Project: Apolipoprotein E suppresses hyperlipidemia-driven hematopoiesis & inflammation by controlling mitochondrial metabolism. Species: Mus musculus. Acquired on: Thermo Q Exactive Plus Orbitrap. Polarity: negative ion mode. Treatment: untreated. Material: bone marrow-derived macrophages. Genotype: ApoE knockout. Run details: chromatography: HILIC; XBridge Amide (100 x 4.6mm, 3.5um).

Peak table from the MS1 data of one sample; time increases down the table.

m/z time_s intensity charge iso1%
136.8919 408 2.8e6 - -
92.9280 409 2.0e6 - -
140.9942 409 1.6e6 1 12
94.9251 409 1.2e6 - -
130.8894 411 1.3e6 - -
128.8923 411 1.1e6 1 12
200.9608 411 1.1e6 1 17
174.9644 413 3.8e6 - -
176.9615 413 1.4e6 - -
110.8991 415 1.4e6 - -
89.0247 416 3.2e6 - -
61.9883 422 1.5e6 - -
70.9462 423 1.2e6 - -
61.9883 429 2.4e6 - -
92.9281 430 1.5e6 - -
94.9906 439 2.4e6 - -
72.9433 443 1.8e6 - -
89.0248 446 5.7e6 - -
61.9883 446 5.4e6 - -
61.9883 449 9.4e6 - -
142.9730 455 1.2e6 - -
140.9760 455 1.2e6 - -
89.0248 456 9.6e6 - -
132.8680 456 1.9e6 - -
61.9883 458 1.2e7 - -
70.9462 458 4.3e6 - -
72.9433 458 3.4e6 - -
164.0122 460 1.5e6 1 6
128.0354 461 3.5e7 1 6
117.0194 461 6.1e6 1 4
132.8679 461 2.4e6 - -
134.8654 461 2.2e6 - -
94.9906 463 3.6e6 - -
75.0089 463 2.8e6 - -
128.8923 463 1.7e6 1 9
116.0354 463 1.5e6 - -
96.9874 463 1.5e6 - -
131.0350 463 1.3e6 - -
252.9416 463 1.2e6 - -
132.0125 463 1.1e6 1 13
89.0247 465 5.5e7 - -
215.1289 465 9.1e6 1 12
92.9280 465 4.2e6 - -
208.9347 465 3.5e6 - -
173.0044 465 3.1e6 - -
130.9573 465 3.1e6 - -
94.9251 465 2.9e6 - -
162.8426 465 2.6e6 - -
108.9020 465 2.5e6 - -
164.8397 465 2.4e6 - -
147.0664 465 2.3e6 - -
174.9644 465 2.3e6 1 11
243.0874 465 2.2e6 - -
110.8990 465 2.0e6 - -
215.0927 465 1.9e6 1 10
129.0558 465 1.8e6 - -
60.0171 465 1.8e6 - -
229.0484 465 1.7e6 - -
201.1133 465 1.7e6 1 9
161.0457 465 1.6e6 - -
210.9317 465 1.3e6 - -
187.0977 465 1.2e6 1 8
142.0510 465 1.1e6 - -
173.0821 466 1.5e7 1 7
322.0773 466 2.8e6 1 11
221.0123 466 2.4e6 - -
307.1124 466 2.1e6 1 17
87.0090 466 1.8e6 - -
185.0822 466 1.4e6 - -
187.0421 468 8.7e7 1 7
186.0458 468 2.3e7 1 2
218.1035 468 2.3e7 1 9
254.0802 468 1.1e7 1 8
125.0012 468 4.2e6 1 3
103.0400 468 1.6e6 - -
89.0247 470 1.9e8 1 2
159.0664 470 2.5e7 1 8
90.0279 470 5.9e6 - -
130.0511 470 3.0e6 1 4
145.0507 470 2.8e6 1 6
115.0209 470 1.5e6 - -
223.0611 470 1.1e6 - -
89.0270 471 1.1e6 - -
130.0874 473 4.5e7 1 6
134.8948 473 2.4e7 - -
136.8918 473 7.8e6 - -
189.0406 473 6.9e6 1 8
135.8949 473 2.6e6 1 6
225.9994 473 1.9e6 1 8
116.0717 473 1.3e6 - -
132.9003 473 1.2e6 - -
165.0194 475 7.3e7 1 9
121.0296 475 1.6e7 1 7
119.0350 475 8.5e6 - -
197.8081 475 5.8e6 1 3
195.8110 475 4.1e6 1 3
153.8687 475 2.2e6 - -
127.0014 475 1.6e6 - -
89.0235 475 1.5e6 - -
133.0505 475 1.3e6 1 6
155.8658 475 1.3e6 - -
132.9465 476 1.2e6 - -
115.0401 476 1.1e6 - -
155.0019 478 4.2e6 - -
116.9726 478 2.4e6 - -
165.8374 478 2.2e6 - -
163.8405 478 2.2e6 - -
201.0256 478 1.5e6 1 10
90.0279 478 1.4e6 - -
160.0617 480 3.7e6 1 6
119.0350 483 1.4e7 1 4
217.0031 483 2.5e6 - -
187.0380 483 1.6e6 1 6
60.0173 485 3.5e6 - -
148.0439 487 5.8e6 - -
159.0107 490 2.6e6 - -
201.1134 490 2.6e6 1 10
75.0089 492 1.2e7 1 2
165.0195 492 7.1e6 1 8
193.0508 492 2.7e6 1 9
149.0609 492 1.8e6 1 8
189.0770 492 1.3e6 1 7
75.0089 493 7.0e6 1 3
155.0019 495 7.6e6 1 2
121.0296 497 2.1e6 - -
88.0407 500 1.9e6 - -
215.0329 504 5.3e7 1 7
179.0563 504 6.4e6 1 8
161.0457 504 1.9e6 1 5
75.0090 505 5.2e6 - -
89.0247 507 2.1e7 - -
89.0247 509 2.3e7 - -
180.0668 510 1.1e7 - -
61.9883 512 1.1e6 - -
116.0718 514 3.9e7 1 5
89.0247 514 2.2e7 - -
60.0171 515 3.9e6 - -
145.0507 519 1.3e7 1 5
124.0074 522 1.9e8 - -
117.0194 522 2.5e6 1 4
128.0353 524 1.2e8 - -
146.0460 524 1.2e7 1 6
60.0171 524 4.1e6 - -
88.0407 524 1.7e6 - -
128.0300 525 1.6e6 - -
128.0353 527 2.3e8 1 6
249.0221 527 9.0e6 1 4
257.0780 527 8.9e6 1 10
193.0507 527 2.7e6 1 9
149.0608 527 1.6e6 1 9
206.0105 527 1.4e6 1 6
201.1134 527 1.1e6 1 11
60.0171 529 3.8e6 - -
128.0393 529 1.3e6 - -
266.0700 529 1.1e6 - -
124.0074 530 2.6e8 1 0
310.1145 530 7.7e6 1 10
125.0107 530 5.7e6 - -
308.0988 530 5.6e6 1 12
217.0484 530 3.1e6 1 6
125.0068 530 1.8e6 - -
79.9574 530 1.2e6 - -
306.0865 532 6.0e6 1 10
286.9779 532 3.4e6 1 4
304.0709 532 3.1e6 1 8
124.0122 532 1.6e6 1 14
221.9844 534 7.8e6 1 5
60.0171 534 4.1e6 - -
114.0561 534 2.2e6 1 5
181.0719 535 3.0e7 1 6
130.0874 535 6.1e6 - -
119.0171 535 1.8e6 - -
241.0929 535 1.6e6 - -
113.0244 535 1.1e6 - -
319.9616 535 1.1e6 - -
89.0247 540 1.3e7 - -
132.9465 540 4.2e6 1 2
156.9842 540 1.3e6 - -
142.9753 540 1.1e6 - -
156.9909 542 2.0e8 1 4
254.9680 542 1.1e7 1 6
352.9453 542 7.6e6 1 8
450.9223 542 2.4e6 1 11
61.0180 542 2.1e6 - -
71.0139 544 1.7e6 - -
337.0546 546 4.0e6 1 11
435.0318 546 1.4e6 1 13
179.0562 549 2.7e7 1 6
89.0247 549 1.4e7 - -
119.0350 549 1.4e7 1 4
239.0773 549 8.6e6 1 8
161.0456 549 4.6e6 1 6
113.0245 549 3.0e6 1 6
143.0350 549 2.1e6 1 6
263.0972 549 1.4e6 1 13
101.0243 551 3.4e6 1 4
71.0139 551 2.1e6 1 3
269.0878 554 1.3e6 - -
135.0300 556 1.4e7 1 4
215.0329 556 1.4e7 1 6
